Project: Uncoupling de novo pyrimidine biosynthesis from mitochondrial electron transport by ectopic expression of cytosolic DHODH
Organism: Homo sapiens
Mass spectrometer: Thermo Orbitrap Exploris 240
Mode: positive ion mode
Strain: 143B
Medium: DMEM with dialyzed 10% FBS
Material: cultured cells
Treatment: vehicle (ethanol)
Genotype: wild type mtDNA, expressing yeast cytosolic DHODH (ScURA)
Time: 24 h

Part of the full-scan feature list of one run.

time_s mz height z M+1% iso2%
151 224.128 1.2e5 - - -
151 83.060 1.2e5 - - -
151 318.155 1.2e5 - - -
151 329.280 1.2e5 - - -
151 169.086 1.1e5 - - -
151 178.086 1.1e5 - - -
151 227.128 1.1e5 - - -
151 142.123 1.1e5 - - -
151 217.107 1.1e5 - - -
151 164.071 1.1e5 - - -
151 214.144 1.1e5 - - -
151 86.096 1.1e5 - - -
151 218.102 1.0e5 - - -
151 134.081 1.0e5 - - -
151 257.150 1.0e5 - - -
151 163.097 9.9e4 - - -
151 315.301 9.3e4 - - -
151 224.092 9.2e4 - - -
151 238.107 9.0e4 - - -
151 113.071 9.0e4 - - -
151 246.134 8.8e4 - - -
151 185.117 8.6e4 - - -
151 222.113 8.6e4 - - -
151 174.149 8.5e4 - - -
151 76.075 8.3e4 - - -
151 182.118 8.3e4 - - -
151 244.118 8.2e4 - - -
151 102.055 7.8e4 - - -
151 201.112 7.7e4 - - -
151 181.133 7.2e4 - - -
151 173.081 7.2e4 - - -
151 211.133 7.0e4 - - -
151 284.331 6.9e4 - - -
152 190.107 9.6e5 - - -
152 139.050 9.4e5 - - -
152 246.170 3.2e5 - - -
152 274.140 2.6e5 - - -
152 478.108 2.5e5 - - -
152 121.040 1.9e5 - - -
152 263.096 1.9e5 - - -
